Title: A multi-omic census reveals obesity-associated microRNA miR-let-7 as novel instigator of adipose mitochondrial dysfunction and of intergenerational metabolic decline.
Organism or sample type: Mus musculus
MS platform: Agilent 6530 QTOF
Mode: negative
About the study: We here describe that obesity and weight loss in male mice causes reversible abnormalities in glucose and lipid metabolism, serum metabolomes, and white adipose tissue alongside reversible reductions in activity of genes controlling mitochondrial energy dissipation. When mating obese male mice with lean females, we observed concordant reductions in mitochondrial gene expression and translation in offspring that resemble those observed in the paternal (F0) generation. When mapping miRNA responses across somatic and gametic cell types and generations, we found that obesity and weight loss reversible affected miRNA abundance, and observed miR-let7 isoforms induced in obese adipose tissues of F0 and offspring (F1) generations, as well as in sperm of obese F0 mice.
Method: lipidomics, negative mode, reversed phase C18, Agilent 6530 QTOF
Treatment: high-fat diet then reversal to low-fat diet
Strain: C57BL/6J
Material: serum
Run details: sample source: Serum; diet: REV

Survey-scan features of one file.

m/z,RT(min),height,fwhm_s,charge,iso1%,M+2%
300.012,2.85,1.3e3,17,-,-,-
223.145,2.85,1.3e3,7,-,-,-
197.053,2.87,1.6e3,49,-,-,-
381.235,2.87,1.5e3,33,-,-,-
195.088,2.87,1.4e3,3,-,-,-
325.188,2.89,1.2e3,8,-,-,-
479.374,2.90,1.5e3,5,-,-,-
621.004,2.90,1.1e3,9,-,-,-
499.176,2.91,3.2e3,10,-,-,-
627.019,2.91,2.0e3,10,-,-,-
475.214,2.91,1.6e3,10,-,-,-
233.032,2.91,1.5e3,7,-,-,-
113.074,2.91,2.7e3,27,-,-,-
636.425,2.91,2.3e3,6,1,50,-
709.022,2.91,1.3e3,8,-,-,-
441.256,2.91,1.2e3,3,-,-,-
138.023,2.92,1.2e3,21,-,-,-
541.373,2.92,1.1e3,5,-,-,-
508.352,2.93,1.8e3,7,-,-,-
633.037,2.93,1.3e3,9,-,-,-
574.414,2.93,1.2e3,8,-,-,-
101.937,2.93,1.2e3,14,-,-,-
539.001,2.93,1.1e3,9,-,-,-
508.357,2.94,1.4e3,5,-,-,-
239.096,2.96,2.1e3,4,-,-,-
576.430,2.96,2.0e3,7,-,-,-
805.994,2.96,1.1e3,4,-,-,-
217.166,2.96,1.1e3,15,-,-,-
283.037,2.96,1.5e3,11,-,-,-
221.012,2.96,1.3e3,4,-,-,-
687.414,2.97,2.2e3,5,1,66,-
624.394,2.97,1.2e3,10,-,-,-
823.238,2.98,1.5e3,10,-,-,-
473.285,2.98,1.2e3,2,-,-,-
195.085,2.98,1.1e3,7,-,-,-
225.007,3.00,2.3e3,14,-,-,-
531.257,3.00,1.7e3,7,-,-,-
639.456,3.00,1.5e3,6,-,-,-
525.238,3.00,1.5e3,5,-,-,-
557.454,3.00,1.4e3,5,-,-,-
613.259,3.00,1.2e3,8,-,-,-
735.218,3.00,1.1e3,8,-,-,-
323.224,3.01,3.0e3,9,-,-,-
607.467,3.01,2.2e3,4,1,34,-
479.256,3.01,2.2e3,8,-,-,-
277.190,3.01,1.9e3,15,-,-,-
422.224,3.01,1.8e3,4,-,-,-
319.244,3.01,1.7e3,4,-,-,-
179.059,3.01,1.7e3,27,-,-,-
618.349,3.01,1.2e3,6,-,-,-
549.428,3.01,1.1e3,5,-,-,-
1051.666,3.01,2.8e3,4,1,67,33
493.258,3.01,2.3e3,5,1,30,-
422.136,3.01,2.2e3,13,-,-,-
631.435,3.01,1.7e3,5,1,52,44
943.473,3.01,1.7e3,6,-,-,-
257.373,3.01,1.5e3,4,-,-,-
403.123,3.01,1.5e3,20,-,-,-
653.222,3.01,1.4e3,7,-,-,-
477.202,3.01,1.4e3,7,-,-,-
1177.241,3.01,1.2e3,6,-,-,-
849.440,3.01,1.1e3,4,-,-,-
351.228,3.02,3.4e3,6,-,-,-
473.214,3.02,3.3e3,7,1,38,-
975.682,3.02,3.1e3,4,1,62,26
276.995,3.02,3.0e3,107,-,-,-
596.368,3.02,2.8e3,5,-,-,-
338.389,3.02,2.8e3,4,-,-,-
517.219,3.02,2.7e3,5,1,32,-
887.663,3.02,2.6e3,4,1,53,-
969.666,3.02,2.6e3,4,1,65,-
610.439,3.02,2.4e3,2,-,-,-
487.231,3.02,2.0e3,7,-,-,-
155.005,3.02,2.0e3,8,-,-,-
217.126,3.02,1.6e3,12,-,-,-
403.127,3.02,1.6e3,6,-,-,-
689.462,3.02,1.5e3,5,1,60,-
735.466,3.02,1.5e3,7,-,-,-
375.186,3.02,1.3e3,8,-,-,-
1139.682,3.02,1.2e3,3,1,70,-
803.499,3.02,1.1e3,7,1,58,-
482.156,3.02,1.1e3,21,-,-,-
397.249,3.03,3.2e3,6,1,37,-
116.975,3.03,2.7e3,132,-,-,-
454.121,3.03,2.2e3,6,-,-,-
1057.684,3.03,2.1e3,5,1,66,-
597.366,3.03,2.1e3,6,-,-,-
352.221,3.03,1.8e3,14,-,-,-
340.128,3.03,1.6e3,32,-,-,-
675.458,3.03,1.6e3,5,-,-,-
377.094,3.03,1.4e3,5,-,-,-
378.102,3.03,1.3e3,6,-,-,-
417.231,3.03,1.3e3,7,-,-,-
767.447,3.03,1.3e3,5,1,72,-
483.145,3.03,1.2e3,8,-,-,-
405.226,3.04,2.7e3,9,-,-,-
1176.234,3.04,2.5e3,7,-,-,-
449.251,3.04,2.3e3,6,-,-,-
937.454,3.04,2.2e3,6,1,48,-
341.215,3.04,2.0e3,3,-,-,-
358.998,3.04,1.7e3,17,-,-,-
555.218,3.04,1.7e3,10,-,-,-
430.160,3.04,1.6e3,21,-,-,-
1133.670,3.04,1.6e3,5,-,-,-
375.183,3.04,1.4e3,15,-,-,-
713.442,3.04,1.2e3,7,-,-,-
944.476,3.04,1.1e3,6,-,-,-
561.248,3.04,1.1e3,5,-,-,-
741.235,3.05,2.4e3,8,-,-,-
253.035,3.05,1.9e3,26,-,-,-
599.220,3.05,1.4e3,7,-,-,-
1019.455,3.05,1.3e3,7,-,-,-
224.028,3.06,3.0e3,123,-,-,-
750.535,3.06,2.6e3,5,-,-,-
583.467,3.06,1.9e3,5,1,40,-
225.012,3.06,1.6e3,3,-,-,-
335.037,3.06,1.4e3,49,-,-,-
665.473,3.06,2.0e3,2,1,46,-
747.251,3.06,1.6e3,10,-,-,-
359.002,3.06,1.4e3,15,-,-,-
209.006,3.06,1.3e3,21,-,-,-
447.349,3.06,1.2e3,9,-,-,-
469.260,3.07,3.2e3,5,1,29,-
473.282,3.08,1.3e3,7,-,-,-
319.239,3.08,1.2e3,5,-,-,-
242.180,3.09,1.7e3,5,-,-,-
819.521,3.09,1.2e3,7,1,52,-
335.220,3.10,1.9e3,4,-,-,-
655.423,3.10,1.2e3,12,-,-,-
203.035,3.10,1.2e3,5,-,-,-
510.349,3.10,1.2e3,6,-,-,-
551.260,3.10,1.1e3,4,-,-,-
642.420,3.11,1.3e3,10,-,-,-
835.520,3.11,1.1e3,7,-,-,-
499.173,3.11,2.1e3,4,-,-,-
759.497,3.11,1.5e3,4,1,65,-
430.155,3.11,1.3e3,4,-,-,-
469.032,3.12,3.4e3,9,-,-,-
417.323,3.12,3.1e3,7,-,-,-
627.020,3.12,2.0e3,6,-,-,-
551.034,3.12,1.8e3,8,-,-,-
277.191,3.12,1.6e3,3,-,-,-
423.149,3.12,1.5e3,5,-,-,-
373.016,3.12,1.3e3,7,-,-,-
589.434,3.13,3.0e3,11,-,-,-
239.095,3.13,2.1e3,4,-,-,-
101.005,3.13,1.9e3,33,-,-,-
620.451,3.13,1.8e3,5,-,-,-
621.001,3.13,1.1e3,6,-,-,-
545.017,3.14,2.7e3,8,-,-,-
293.248,3.14,1.6e3,6,-,-,-
203.031,3.14,1.1e3,6,-,-,-
441.255,3.16,1.7e3,5,-,-,-
415.308,3.16,1.7e3,41,-,-,-
575.257,3.16,1.3e3,3,-,-,-
465.222,3.16,1.3e3,5,-,-,-
490.356,3.16,1.1e3,6,-,-,-
493.258,3.16,3.3e3,4,1,32,-
155.004,3.16,1.5e3,12,-,-,-
773.271,3.16,1.3e3,6,-,-,-
619.411,3.16,1.1e3,4,-,-,-
641.470,3.17,3.4e3,8,-,-,-
576.431,3.17,1.9e3,6,-,-,-
723.472,3.17,1.7e3,6,1,54,-
716.486,3.17,1.3e3,6,-,-,-
797.488,3.17,1.3e3,5,-,-,-
761.234,3.17,1.1e3,9,-,-,-
559.471,3.18,3.1e3,7,1,41,-
325.188,3.18,1.2e3,15,-,-,-
351.248,3.18,1.2e3,4,-,-,-
791.485,3.18,1.1e3,4,-,-,-
610.266,3.19,3.0e3,8,-,-,-
546.421,3.19,2.5e3,7,1,48,-
431.241,3.19,2.3e3,9,-,-,-
495.369,3.19,2.2e3,7,-,-,-
686.252,3.19,1.7e3,8,-,-,-
803.473,3.19,1.1e3,2,-,-,-
623.378,3.20,2.3e3,6,1,49,-
780.542,3.20,2.3e3,5,1,68,-
557.274,3.20,1.7e3,3,1,36,-
503.218,3.20,1.7e3,7,-,-,-
513.244,3.20,1.6e3,10,-,-,-
1129.713,3.20,3.5e3,5,1,63,32
475.267,3.20,3.3e3,7,-,-,-
421.213,3.20,2.7e3,5,1,42,-
683.462,3.20,2.7e3,5,1,53,52
543.234,3.20,2.6e3,6,1,40,-
1135.731,3.20,2.5e3,5,1,84,38
602.451,3.20,1.8e3,8,-,-,-
765.468,3.20,1.7e3,5,1,69,57
586.680,3.20,1.6e3,5,-,-,-
1211.718,3.20,1.5e3,5,1,71,-
294.182,3.20,1.4e3,22,-,-,-
345.265,3.20,1.4e3,7,-,-,-
791.496,3.20,1.2e3,8,-,-,-
490.283,3.20,1.1e3,29,-,-,-
725.455,3.20,1.1e3,6,-,-,-
597.235,3.20,1.1e3,5,-,-,-
280.982,3.20,1.1e3,7,-,-,-
197.966,3.21,2.2e3,11,-,-,-
